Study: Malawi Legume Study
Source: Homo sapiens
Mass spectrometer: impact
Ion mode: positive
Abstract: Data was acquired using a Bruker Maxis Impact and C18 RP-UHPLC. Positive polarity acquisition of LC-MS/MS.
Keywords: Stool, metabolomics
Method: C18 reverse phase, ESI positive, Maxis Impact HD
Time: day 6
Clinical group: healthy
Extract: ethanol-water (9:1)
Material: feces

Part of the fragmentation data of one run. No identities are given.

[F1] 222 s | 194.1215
<mzs>194.1210 191.0100 186.9884 184.0510 170.9906 155.0015 152.9333 147.0847 143.9966 138.0611 137.9996 117.0011 102.9665</mzs>
<intensities>1000 87 57 107 67 100 60 80 103 70 67 57 83</intensities>

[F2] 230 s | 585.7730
<mzs>585.7714 574.7562 574.2687 566.7640 566.2716 565.7681 565.2601 499.0916 498.0830 497.0927 487.9026 441.0910 425.0834 423.0735 381.0707 343.1634 288.9782 279.0626 237.0271 225.0047 175.1519 168.0691</mzs>
<intensities>91 148 277 86 231 527 1000 77 83 146 68 129 60 82 85 459 62 72 63 71 97 60</intensities>

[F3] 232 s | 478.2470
<mzs>469.1766 459.1687 404.0825 399.2863 398.2917 381.2802 380.2776 359.1377 353.0724 351.0436 344.8112 321.9192 321.2042 318.9736 302.0263 299.1510 155.1148 149.0252 137.1389 121.1104 95.0964 85.0351</mzs>
<intensities>50 22 27 71 145 119 1000 22 24 24 21 22 56 21 21 28 22 35 35 64 30 66</intensities>

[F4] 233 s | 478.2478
<mzs>399.2904 398.2938 382.2881 381.2834 380.4045 380.2808 380.1954 322.2131 321.2108 219.1787 201.1738 185.0864 171.0694 160.1215 159.1181 144.1059 135.1216 133.1031 121.1063 109.1110 95.0925 85.0313</mzs>
<intensities>80 310 30 224 12 1000 16 16 70 14 29 13 49 12 14 30 15 13 42 16 40 12</intensities>

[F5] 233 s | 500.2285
<mzs>500.2284 489.2050 476.9594 475.1385 451.2814 420.2716 420.1863 388.0537 380.2813 380.2492 362.2020 361.2009 332.9423 321.1986 315.9498 313.2037 277.1801 204.0522 204.0173 188.9744 109.0685 83.0554</mzs>
<intensities>672 70 77 70 123 193 70 67 267 93 212 1000 86 77 81 72 156 74 70 74 65 67</intensities>

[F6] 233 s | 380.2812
<mzs>380.2838 346.4253 339.2222 336.9613 315.0008 313.2022 300.0813 282.6978 259.1047 250.0953 237.1747 188.1134 179.1315 174.0951 146.0917 129.0969 123.1241 119.0933 111.0505 107.0914 85.0355 81.0747</mzs>
<intensities>1000 89 76 65 84 62 86 100 67 67 73 67 70 84 73 59 78 73 59 62 294 86</intensities>

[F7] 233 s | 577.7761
<mzs>567.7741 567.2701 566.7701 566.2655 558.0138 557.7557 557.6415 557.2597 506.8867 499.0996 488.5752 481.0866 481.0471 461.1622 425.0997 335.0290 279.0385 261.0298 203.1861 195.0032 173.1360 119.0909</mzs>
<intensities>140 273 1000 822 120 88 65 123 65 101 73 535 75 65 135 69 183 82 73 92 80 138</intensities>

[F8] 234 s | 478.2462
<mzs>434.9302 431.3723 399.3031 398.2897 382.2837 381.2844 380.2790 380.1302 338.0880 336.8120 326.2345 325.1275 321.2140 226.8916 205.0410 177.1691 159.1234 144.1032 135.1250 109.1072 95.0936 85.0359</mzs>
<intensities>35 29 56 155 42 394 1000 28 32 28 33 35 45 35 35 50 38 38 38 44 34 136</intensities>

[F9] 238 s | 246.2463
<mzs>246.2480 243.1086 232.0577 228.2399 225.0385 221.9052 208.9896 201.0106 153.0388 121.1081 114.9586 106.0945 88.0827</mzs>
<intensities>1000 49 54 46 67 44 82 69 54 54 103 82 64</intensities>

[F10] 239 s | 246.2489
<mzs>243.0277 228.2284 227.1895 226.1736 222.0149 221.9598 220.0305 213.2426 209.0539 206.9963 191.0294 184.2074 173.0857 88.0821</mzs>
<intensities>510 1000 412 333 628 431 431 490 745 392 588 392 412 353</intensities>

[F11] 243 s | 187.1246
<mzs>187.1264 181.9537 181.1302 181.0187 175.0886 174.0730 170.9619 163.1146 163.0583 163.0094 159.0023 146.0615 144.9994 140.0323</mzs>
<intensities>1000 104 69 97 115 94 73 90 108 87 104 97 174 139</intensities>

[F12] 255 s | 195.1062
<mzs>195.1035 179.0388 177.0487 170.1152 152.9732 150.0399 135.0496 133.0951 118.9303</mzs>
<intensities>571 257 243 357 229 429 1000 443 457</intensities>

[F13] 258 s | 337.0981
<mzs>335.1822 332.4062 331.2077 313.9894 313.0558 311.9893 286.9145 281.0428 280.9504 280.0285 261.0865 251.0801 251.0023 245.0048 237.0031 232.9238 231.0956 188.9180 182.9722 161.0947 136.9246</mzs>
<intensities>1000 500 548 453 381 429 929 548 619 691 714 714 643 691 643 619 381 405 667 619 619</intensities>

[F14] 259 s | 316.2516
<mzs>316.2487 310.9353 277.1464 276.9574 274.0286 272.1456 263.9295 257.1816 254.1551 246.1796 231.9698 207.0275 198.0853 192.9834 159.1215 155.0043 150.0659 149.0681 149.0393 144.1084 85.0358 77.0143</mzs>
<intensities>1000 25 34 32 27 28 26 176 26 32 34 33 34 30 24 30 30 106 31 24 263 26</intensities>

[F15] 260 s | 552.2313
<mzs>531.2130 530.2104 529.2182 515.3017 511.2020 495.0323 493.1883 481.0755 481.0192 469.9604 465.9933 449.2603 432.2546 431.2445 429.2209 426.0769 414.2372 413.2380 395.2264 344.0241 306.9652 136.9245</mzs>
<intensities>124 154 1000 124 216 111 271 111 121 124 141 111 131 232 111 118 114 536 235 134 105 118</intensities>

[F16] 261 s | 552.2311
<mzs>547.2225 531.2215 530.2371 530.1614 529.2101 513.1964 511.2083 493.1976 457.4790 432.2555 431.2458 420.1627 414.2338 413.2382 407.0591 396.2291 395.2245 263.1029 246.0876 237.9569 177.0668 161.1344</mzs>
<intensities>118 127 201 76 1000 124 533 177 79 76 352 74 129 767 100 107 249 85 76 72 96 83</intensities>

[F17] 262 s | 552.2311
<mzs>549.4067 547.2348 531.2200 530.2189 529.2144 513.2150 512.2079 511.1981 495.1877 493.1981 452.0574 432.2506 431.2502 414.2338 413.2363 396.2328 395.2300 367.0682 323.0459 201.1658 175.1538 107.0934</mzs>
<intensities>58 69 92 240 1000 57 77 268 103 203 81 173 202 65 461 78 189 52 52 67 53 77</intensities>

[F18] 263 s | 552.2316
<mzs>548.2245 547.2215 531.2120 530.2174 529.2149 529.1588 513.2204 512.2082 511.2034 495.1819 494.1822 493.1944 449.2567 432.2539 431.2475 414.2422 413.2394 396.2292 395.2292 335.0548 331.1564 287.1376</mzs>
<intensities>94 52 110 356 1000 53 51 107 307 55 65 294 90 164 331 112 532 108 171 57 49 51</intensities>

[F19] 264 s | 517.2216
<mzs>517.2211 515.3810 514.3781 503.1333 502.5819 493.4432 472.0085 459.1977 439.2926 425.0988 350.1190 342.8665 335.0646 299.1373 286.8504 276.1241 191.9986 174.1089 144.9398 142.9438 129.0750 111.0810</mzs>
<intensities>660 130 73 127 90 117 80 83 77 130 110 87 83 73 117 103 80 70 83 1000 107 137</intensities>

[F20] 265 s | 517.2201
<mzs>517.2177 515.2903 506.1411 491.6965 490.1568 476.0355 463.1342 451.7820 375.1010 370.2205 335.0548 307.2154 291.1603 260.1165 212.8881 203.0513 180.1039 149.1393 142.9435 142.9165 118.0021 83.0951</mzs>
<intensities>201 78 75 84 98 78 92 95 106 95 87 106 92 89 84 101 81 78 1000 87 73 87</intensities>

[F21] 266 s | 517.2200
<mzs>517.2277 515.6909 494.2454 478.1722 463.3533 437.2591 435.2717 414.2512 412.1826 406.8703 402.3028 397.2711 385.0295 357.2731 341.1700 287.1456 232.0166 144.9320 142.9431 135.1232 110.0761 109.1069</mzs>
<intensities>461 75 172 77 75 80 109 97 72 72 115 77 77 120 75 103 86 75 1000 75 75 80</intensities>

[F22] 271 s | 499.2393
<mzs>499.2424 480.3557 441.5188 441.0984 424.0742 423.0213 414.3887 381.0665 344.8629 321.0324 315.0304 259.2341 230.0589 218.9923 203.1522 191.0443 177.0380 175.1507 121.1105 119.0834 91.0521 81.0745</mzs>
<intensities>1000 110 161 337 110 124 103 120 103 117 144 110 113 93 161 107 89 110 141 100 89 192</intensities>

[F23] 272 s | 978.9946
<mzs>979.0049 557.1052 540.0767 539.0925 524.1298 523.1294 523.0593 499.7413 499.2403 497.0876 479.1306 461.1285 443.1136 435.1133 431.1122 423.0836 407.1074 365.1084 363.0692 348.1021 347.1003 185.0452</mzs>
<intensities>251 92 62 190 220 1000 58 68 295 59 63 277 121 88 94 125 84 68 69 76 503 66</intensities>

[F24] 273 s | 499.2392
<mzs>499.2382 497.0787 443.6955 442.0846 441.0859 427.0847 381.0801 281.0564 249.0453 229.1988 201.0083 198.0341 191.0466 187.1487 183.0049 163.1491 151.1110 149.1351 139.0210 138.0324 127.0450 95.0949</mzs>
<intensities>1000 113 79 89 139 79 202 79 76 76 97 102 81 113 94 110 84 76 84 89 81 79</intensities>

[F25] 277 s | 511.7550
<mzs>511.7555 502.2518 501.2497 500.7503 500.2472 500.1884 491.7516 491.2412 481.0891 425.0996 335.0409 279.0411 261.0323 244.0497 219.0248 203.1839 203.0276 189.0149 171.0041 135.1199 133.1072 129.0592</mzs>
<intensities>76 36 216 554 1000 60 64 150 257 124 68 149 41 38 70 53 41 59 50 36 69 36</intensities>

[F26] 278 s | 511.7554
<mzs>511.7528 501.7529 501.2507 500.7472 500.2479 491.7467 491.2405 491.1875 482.0939 481.0860 425.1029 305.0629 280.0443 279.0386 275.0109 215.1790 203.1834 189.0091 185.0198 175.1571 133.1075 95.0917</mzs>
<intensities>73 57 170 593 1000 54 49 41 47 144 59 36 39 123 38 40 46 43 43 39 58 40</intensities>

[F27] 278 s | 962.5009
<mzs>962.5062 959.5134 790.6435 559.2538 525.1461 508.1333 507.1341 500.2507 489.1291 465.1411 445.1265 441.3844 427.1217 415.1228 379.0930 342.1212 332.1053 331.0952 315.2812 299.0805 187.1557 129.0607</mzs>
<intensities>546 120 100 117 312 137 1000 109 194 97 237 169 160 226 109 117 103 146 100 134 114 149</intensities>

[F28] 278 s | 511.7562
<mzs>504.0501 502.7395 501.7502 501.2570 501.2275 500.7475 500.2476 491.2361 481.0846 425.0973 335.0284 291.0467 280.0654 279.0403 261.0320 237.0338 221.0371 219.1715 203.0302 189.0079 161.1365 89.0214</mzs>
<intensities>43 65 84 139 72 596 1000 113 186 128 122 51 61 89 65 70 50 45 59 42 45 40</intensities>

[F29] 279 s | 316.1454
<mzs>316.1489 308.1852 303.1808 273.1622 262.0668 258.0680 255.1636 254.0768 240.0557 222.0517 214.0732 212.8734 204.0311 181.1111 180.1058 180.0803 174.9525 150.0678 149.0624 133.9944 124.0695 86.9168</mzs>
<intensities>109 93 93 83 90 125 99 87 256 109 90 151 83 202 1000 125 87 125 385 80 99 83</intensities>

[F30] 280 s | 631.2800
<mzs>631.2789 629.2617 623.0198 524.2066 508.2226 506.1894 470.2461 452.1952 452.1049 402.1402 400.1272 391.0555 381.1259 366.1415 365.1434 360.1270 359.1327 348.1368 347.1318 329.1223 240.0513 222.0469</mzs>
<intensities>1000 133 62 81 68 77 68 64 94 69 92 64 66 68 452 64 120 71 203 96 66 141</intensities>
